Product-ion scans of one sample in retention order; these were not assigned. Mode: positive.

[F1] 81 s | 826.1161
strong (>30%): 622.0293
medium (5-30%): 146.0600 188.0706 203.0571 205.0966 623.0298 644.0082
weak (<5%): 189.0753 205.0596 431.1565 624.0251 645.0257 646.0261 703.1029

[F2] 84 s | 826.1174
strong (>30%): 622.0278
medium (5-30%): 188.0730 203.0518 205.0982 206.1001 623.0280 644.0135
weak (<5%): 227.0812 249.0599 557.5446 613.6802 624.0229 645.0278 718.5945

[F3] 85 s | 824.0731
strong (>30%): 622.0300
medium (5-30%): 188.0729 205.0992 623.0292 644.0101 645.0043
weak (<5%): 203.0483 206.1033 249.0592 558.0120 582.9857 596.9803 646.8640 714.5230

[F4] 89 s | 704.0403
strong (>30%): 644.0091
medium (5-30%): 83.0560 262.0614 488.7760 546.9891 619.8726 645.0178 646.0248 684.9143
weak (<5%): 84.0790 183.0982 225.0740 492.7997 621.0333

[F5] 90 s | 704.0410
strong (>30%): 644.0138
medium (5-30%): 422.9623 558.9197 643.9454 645.0117
weak (<5%): 175.0346 254.9993 330.0620 439.9419 448.9724 495.9314 613.3878 655.3015 685.0495

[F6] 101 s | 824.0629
strong (>30%): 203.0540 644.0203
medium (5-30%): 204.0569 313.0080 380.9414 560.7537 572.9849 622.0360 623.0048 643.8629 645.0146 648.9521 653.8690 776.0546

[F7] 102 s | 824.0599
strong (>30%): 203.0533 644.0226
medium (5-30%): 107.9679 175.0343 204.0555 276.9601 517.0212 624.0021 645.0222 648.7556 661.9979 677.9951 686.9736 718.8976

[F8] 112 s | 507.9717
strong (>30%): 104.0533 130.0695 175.0909 203.0841 507.9746
medium (5-30%): 102.0572 127.0486 175.1177 303.2145 316.1122 318.1208 419.1610 479.8838 505.2234

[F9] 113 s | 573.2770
strong (>30%): 104.0538 158.0650 175.0903 217.0841 245.0798 573.2731
medium (5-30%): 102.0550 167.0945 203.0865 253.0968 316.1136 318.1218 514.6210 570.2877

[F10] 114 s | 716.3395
strong (>30%): 175.0916 716.3426
medium (5-30%): 83.0222 104.0509 203.0854 252.1026 260.0906 316.1032 391.0242 457.0858 526.8785 619.8575 623.9938 704.0952

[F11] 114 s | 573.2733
strong (>30%): 104.0529 175.0911 187.0719 203.0862 217.0826
medium (5-30%): 105.0557 141.0674 159.0746 176.0912 216.0985 245.0795 316.1156 425.1835 568.8430

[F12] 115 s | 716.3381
strong (>30%): 716.3389
medium (5-30%): 104.0498 175.0942 217.0790 318.1158 370.6737 482.2037 589.3368 616.7841 632.8024 677.8275 681.7782 683.3206 696.3208

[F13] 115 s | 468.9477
strong (>30%): 104.0532 175.0883
medium (5-30%): 105.0600 159.0790 187.0744 203.0874 217.0895 239.1133 245.0820 316.1118 318.1161 335.1869 433.5233 437.1791

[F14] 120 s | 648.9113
strong (>30%): 648.9076
medium (5-30%): 110.0708 188.0744 202.0884 215.1363 223.1043 324.1445 388.7110 577.4955 587.0504 607.3119 629.3470 637.0545 645.5174

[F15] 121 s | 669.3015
strong (>30%): 622.0276
medium (5-30%): 112.0748 117.0632 199.1269 369.2068 413.0167 447.7361 511.7294 574.0176 606.2657 623.0300 648.9070 662.9219 669.2944

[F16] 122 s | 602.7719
strong (>30%): 602.7688
medium (5-30%): 129.1016 144.0500 187.0705 201.0854 223.1056 245.0807 253.0923 254.0942 317.1391 480.2166 487.9502 526.7610 573.2693

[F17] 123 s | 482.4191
strong (>30%): 87.0549 102.0552 129.1042 175.1201 217.0848 223.1089 251.1031 256.0924 279.1072 348.6589 370.2122 394.2099 422.2409 450.5449

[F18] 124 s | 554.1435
strong (>30%): 165.0681 184.0972 214.0537
medium (5-30%): 121.0879 167.0921 175.0316 185.1037 195.0229 196.0395 215.0564 216.0614 217.0632 355.1023 516.6312

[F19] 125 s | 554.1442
strong (>30%): 184.0978 214.0534
medium (5-30%): 136.0832 166.0674 167.0890 215.0520 216.0701 223.0959 341.1005 360.0960 442.9542 537.1393 540.9296 554.1387

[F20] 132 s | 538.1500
strong (>30%): 151.1003 195.0219 198.0584
medium (5-30%): 165.0670 166.0851 168.1075 180.0495 181.0582 199.0530 297.2780 341.1054 359.1443 510.2697 538.1548

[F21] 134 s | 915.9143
strong (>30%): 204.0861 274.0934 821.7451 840.3857 840.7224 840.8943 841.7028 867.5589 867.7181 867.8873 868.0672 868.2195 909.6116 914.4084

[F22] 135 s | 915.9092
strong (>30%): 175.1216 186.0794 204.0886 274.0958 366.1374 630.3264 743.3928 792.5383 867.7314 868.0488 868.2283 877.2230 877.4078 913.7676

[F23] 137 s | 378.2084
strong (>30%): 169.1334 197.1279 328.6745 329.1745 378.2097
medium (5-30%): 159.0925 170.0575 170.1438 221.0255 227.1048 290.9454 329.6732 333.1909 376.3348

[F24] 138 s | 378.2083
strong (>30%): 197.1284 328.6756 329.1768
medium (5-30%): 159.0916 169.1321 170.1376 199.1161 227.1052 270.1662 288.1746 316.1639 329.6762 333.1960 378.2135

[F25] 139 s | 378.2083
strong (>30%): 169.1339 197.1288 328.6732 329.1728 333.1957
medium (5-30%): 116.0716 126.0564 221.0073 227.1057 280.1511 329.6771 370.1965 375.8847 378.2075

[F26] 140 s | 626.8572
strong (>30%): 624.0321 626.8553
medium (5-30%): 242.1537 333.1935 386.6829 442.7477 481.0083 511.1368 618.3445 618.8537 619.8334 623.0248 625.0246 625.2867

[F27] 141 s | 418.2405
strong (>30%): 129.1013 196.1439 197.1299 227.1013 328.6731 329.1756 333.1908 412.2372
medium (5-30%): 159.0907 199.1062 240.1332 257.1630 285.1896 290.6823

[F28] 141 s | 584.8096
strong (>30%): 500.7640 501.2653 584.8069
medium (5-30%): 141.1025 167.1208 169.0962 183.1519 403.7383 452.2400 452.7534 453.2362 501.7721 519.2120 582.7971

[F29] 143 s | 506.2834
strong (>30%): 506.2817
medium (5-30%): 86.0938 129.1023 159.0844 288.2006 323.1911 366.2218 387.1357 401.2934 418.3169 426.1901 484.5322 489.3140 502.0353

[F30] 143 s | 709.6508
strong (>30%): 106.0496 244.1285 640.4432 656.1578 661.5516 709.6512
medium (5-30%): 226.1173 434.2093 436.2399 661.1375 695.0737 707.6436 707.7917 707.9251

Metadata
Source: Homo sapiens
MS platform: maXis
Preparation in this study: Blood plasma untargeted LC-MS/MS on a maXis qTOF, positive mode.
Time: 480 min after dosing
Treatment: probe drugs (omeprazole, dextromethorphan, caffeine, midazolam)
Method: LC-MS/MS positive mode maXis
Clinical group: before antibiotics
Material: blood plasma
Project: INN - Drug Metabolism Blood
Tags: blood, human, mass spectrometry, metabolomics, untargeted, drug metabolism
